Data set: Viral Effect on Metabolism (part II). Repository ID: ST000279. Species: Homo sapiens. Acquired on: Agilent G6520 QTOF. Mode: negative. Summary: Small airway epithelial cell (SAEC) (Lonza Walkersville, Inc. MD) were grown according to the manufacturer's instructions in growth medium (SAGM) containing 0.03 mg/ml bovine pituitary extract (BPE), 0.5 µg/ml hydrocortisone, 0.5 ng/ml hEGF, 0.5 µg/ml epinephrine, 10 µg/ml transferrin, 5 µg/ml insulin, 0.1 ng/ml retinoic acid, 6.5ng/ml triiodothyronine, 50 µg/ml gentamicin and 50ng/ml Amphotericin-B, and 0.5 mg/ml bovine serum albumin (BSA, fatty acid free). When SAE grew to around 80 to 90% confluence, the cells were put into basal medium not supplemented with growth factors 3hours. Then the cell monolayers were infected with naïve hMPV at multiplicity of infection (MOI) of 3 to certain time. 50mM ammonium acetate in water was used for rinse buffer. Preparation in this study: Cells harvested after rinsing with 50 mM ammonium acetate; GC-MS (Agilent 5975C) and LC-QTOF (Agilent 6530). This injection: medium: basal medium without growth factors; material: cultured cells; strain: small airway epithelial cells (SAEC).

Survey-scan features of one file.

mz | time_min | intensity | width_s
114.927 | 21.66 | 1.3e3 | 253
287.047 | 21.71 | 1.5e3 | 103
270.938 | 21.75 | 1.5e3 | 17
176.932 | 21.76 | 2.3e3 | 150
210.969 | 21.76 | 1.4e3 | 24
311.902 | 21.78 | 1.2e3 | 85
196.904 | 21.80 | 1.9e3 | 20
591.341 | 21.81 | 1.7e3 | 7
463.294 | 21.83 | 2.4e3 | 14
304.173 | 21.83 | 1.8e3 | 31
359.200 | 21.83 | 1.4e3 | 50
130.995 | 21.85 | 1.5e3 | 49
390.967 | 21.85 | 1.4e3 | 6
253.216 | 21.85 | 1.3e3 | 34
404.236 | 21.85 | 1.3e3 | 29
624.403 | 21.86 | 1.4e3 | 123
460.303 | 21.86 | 1.4e3 | 8
198.956 | 21.88 | 1.5e3 | 73
272.033 | 21.90 | 1.2e3 | 45
440.872 | 21.91 | 1.6e3 | 80
565.326 | 21.91 | 1.4e3 | 35
462.283 | 21.91 | 1.3e3 | 36
489.285 | 21.93 | 1.8e3 | 37
225.075 | 21.93 | 1.6e3 | 21
256.961 | 21.93 | 1.4e3 | 73
583.352 | 21.96 | 1.4e3 | 5
274.053 | 21.96 | 1.4e3 | 85
365.231 | 21.98 | 2.3e3 | 20
263.040 | 21.98 | 1.8e3 | 58
351.093 | 21.98 | 1.6e3 | 9
286.100 | 22.00 | 1.4e3 | 33
180.995 | 22.01 | 1.4e3 | 26
446.275 | 22.01 | 1.3e3 | 16
210.971 | 22.01 | 1.2e3 | 12
327.015 | 22.03 | 1.7e3 | 70
215.037 | 22.03 | 1.4e3 | 33
307.014 | 22.03 | 1.3e3 | 11
318.149 | 22.05 | 1.5e3 | 118
318.888 | 22.05 | 1.3e3 | 52
196.908 | 22.06 | 2.2e3 | 19
273.026 | 22.06 | 1.3e3 | 37
312.897 | 22.08 | 1.3e3 | 7
583.343 | 22.10 | 1.4e3 | 102
463.292 | 22.13 | 2.4e3 | 35
255.024 | 22.13 | 1.7e3 | 14
270.936 | 22.13 | 1.5e3 | 63
419.274 | 22.13 | 1.5e3 | 26
304.169 | 22.16 | 1.9e3 | 41
98.953 | 22.18 | 1.7e3 | 256
307.015 | 22.20 | 1.6e3 | 53
334.146 | 22.20 | 1.4e3 | 221
592.333 | 22.20 | 1.3e3 | 55
313.988 | 22.25 | 1.3e3 | 53
477.332 | 22.26 | 1.3e3 | 18
462.281 | 22.26 | 1.2e3 | 11
286.102 | 22.30 | 1.8e3 | 7
591.337 | 22.33 | 1.8e3 | 260
365.227 | 22.33 | 1.7e3 | 9
117.000 | 22.33 | 1.3e3 | 96
473.279 | 22.35 | 2.5e3 | 168
196.910 | 22.36 | 2.0e3 | 14
571.239 | 22.36 | 1.6e3 | 231
414.873 | 22.36 | 1.5e3 | 77
460.312 | 22.36 | 1.3e3 | 11
361.191 | 22.38 | 1.4e3 | 92
364.238 | 22.40 | 1.9e3 | 148
304.173 | 22.40 | 1.9e3 | 21
286.098 | 22.40 | 1.4e3 | 28
357.998 | 22.40 | 1.3e3 | 128
195.036 | 22.41 | 1.9e3 | 30
404.232 | 22.41 | 1.3e3 | 46
210.968 | 22.41 | 1.2e3 | 10
477.323 | 22.41 | 1.2e3 | 16
351.095 | 22.43 | 1.7e3 | 32
180.996 | 22.45 | 1.7e3 | 29
318.888 | 22.46 | 1.3e3 | 17
263.102 | 22.50 | 1.2e3 | 14
365.233 | 22.51 | 1.8e3 | 14
198.960 | 22.53 | 1.4e3 | 10
263.039 | 22.56 | 2.2e3 | 59
418.250 | 22.58 | 1.9e3 | 85
419.272 | 22.58 | 1.7e3 | 5
225.076 | 22.58 | 1.5e3 | 44
134.972 | 22.58 | 1.5e3 | 12
311.902 | 22.60 | 1.7e3 | 46
198.956 | 22.60 | 1.5e3 | 10
130.995 | 22.60 | 1.4e3 | 52
565.324 | 22.60 | 1.4e3 | 75
460.307 | 22.60 | 1.2e3 | 50
196.906 | 22.61 | 2.1e3 | 18
419.267 | 22.65 | 1.5e3 | 16
565.331 | 22.66 | 1.5e3 | 6
291.099 | 22.68 | 1.5e3 | 9
477.330 | 22.68 | 1.2e3 | 14
272.032 | 22.70 | 1.2e3 | 15
463.287 | 22.71 | 1.7e3 | 19
176.977 | 22.71 | 1.2e3 | 8
414.876 | 22.73 | 2.0e3 | 41
248.973 | 22.78 | 1.3e3 | 12
287.222 | 22.79 | 1.4e3 | 34
94.982 | 22.81 | 1.7e3 | 20
211.067 | 22.81 | 1.5e3 | 12
304.169 | 22.83 | 2.0e3 | 22
487.281 | 22.83 | 1.3e3 | 27
307.015 | 22.86 | 1.7e3 | 34
365.230 | 22.86 | 1.7e3 | 22
418.255 | 22.89 | 1.5e3 | 31
116.998 | 22.89 | 1.5e3 | 11
409.279 | 22.89 | 1.4e3 | 40
371.004 | 22.89 | 1.3e3 | 44
414.874 | 22.91 | 2.0e3 | 9
221.030 | 22.91 | 1.6e3 | 115
210.968 | 22.91 | 1.3e3 | 8
255.022 | 22.93 | 1.8e3 | 42
198.956 | 22.93 | 1.5e3 | 42
463.294 | 22.94 | 2.0e3 | 12
404.982 | 22.94 | 1.3e3 | 19
260.920 | 22.96 | 1.9e3 | 181
134.974 | 22.98 | 2.0e3 | 219
196.909 | 22.99 | 2.0e3 | 22
195.036 | 23.01 | 2.1e3 | 64
334.143 | 23.03 | 1.3e3 | 13
132.999 | 23.04 | 2.1e3 | 52
256.960 | 23.04 | 1.4e3 | 23
291.215 | 23.04 | 1.2e3 | 188
297.030 | 23.06 | 1.6e3 | 106
117.000 | 23.06 | 1.4e3 | 19
461.286 | 23.14 | 2.1e3 | 11
365.233 | 23.14 | 1.7e3 | 28
288.912 | 23.18 | 1.7e3 | 51
358.880 | 23.19 | 1.7e3 | 240
440.872 | 23.21 | 2.4e3 | 229
255.022 | 23.21 | 1.7e3 | 29
518.848 | 23.23 | 1.4e3 | 181
221.031 | 23.29 | 1.6e3 | 53
354.856 | 23.31 | 1.3e3 | 104
196.906 | 23.34 | 2.5e3 | 35
225.075 | 23.34 | 1.4e3 | 13
286.100 | 23.39 | 1.6e3 | 54
291.102 | 23.41 | 1.6e3 | 153
380.905 | 23.41 | 1.6e3 | 136
463.289 | 23.41 | 1.5e3 | 33
270.937 | 23.41 | 1.5e3 | 5
287.222 | 23.44 | 1.4e3 | 30
256.961 | 23.46 | 1.7e3 | 32
215.036 | 23.48 | 1.2e3 | 95
339.033 | 23.51 | 2.2e3 | 141
365.110 | 23.51 | 1.4e3 | 125
273.026 | 23.51 | 1.2e3 | 13
276.880 | 23.54 | 1.2e3 | 40
365.230 | 23.56 | 1.9e3 | 26
297.030 | 23.56 | 1.7e3 | 36
314.985 | 23.58 | 1.2e3 | 89
476.331 | 23.59 | 2.5e3 | 9
418.248 | 23.59 | 1.4e3 | 6
450.307 | 23.61 | 1.7e3 | 8
288.916 | 23.63 | 1.7e3 | 31
220.067 | 23.63 | 1.4e3 | 49
192.071 | 23.64 | 2.1e3 | 419
261.128 | 23.64 | 1.4e3 | 50
417.270 | 23.68 | 1.7e3 | 103
371.003 | 23.68 | 1.5e3 | 29
339.896 | 23.71 | 1.2e3 | 41
210.970 | 23.74 | 1.3e3 | 12
255.021 | 23.76 | 1.7e3 | 31
288.910 | 23.76 | 1.7e3 | 12
583.345 | 23.76 | 1.3e3 | 41
351.094 | 23.78 | 1.8e3 | 21
130.995 | 23.78 | 1.3e3 | 22
341.024 | 23.79 | 1.3e3 | 27
318.890 | 23.81 | 2.0e3 | 88
288.913 | 23.83 | 1.6e3 | 6
270.882 | 23.84 | 2.3e3 | 276
448.987 | 23.84 | 1.6e3 | 257
331.999 | 23.84 | 1.4e3 | 93
371.869 | 23.84 | 1.4e3 | 83
347.212 | 23.84 | 1.3e3 | 19
180.998 | 23.84 | 1.2e3 | 11
397.865 | 23.86 | 2.6e3 | 235
395.869 | 23.86 | 2.2e3 | 123
463.287 | 23.86 | 1.7e3 | 14
225.074 | 23.86 | 1.5e3 | 7
389.019 | 23.86 | 1.4e3 | 237
175.957 | 23.86 | 1.3e3 | 78
475.842 | 23.89 | 1.7e3 | 174
287.218 | 23.89 | 1.3e3 | 14
476.840 | 23.93 | 1.4e3 | 213
489.288 | 23.93 | 1.4e3 | 8
383.121 | 23.93 | 1.3e3 | 59
391.246 | 23.94 | 1.8e3 | 81
198.955 | 23.94 | 1.5e3 | 62
409.279 | 23.94 | 1.3e3 | 58
463.295 | 23.98 | 1.6e3 | 9
254.907 | 23.99 | 2.0e3 | 141
273.025 | 23.99 | 1.3e3 | 27
475.297 | 24.03 | 1.5e3 | 11
404.985 | 24.04 | 1.6e3 | 83
235.044 | 24.04 | 1.5e3 | 77
176.978 | 24.04 | 1.4e3 | 55
263.102 | 24.04 | 1.4e3 | 15
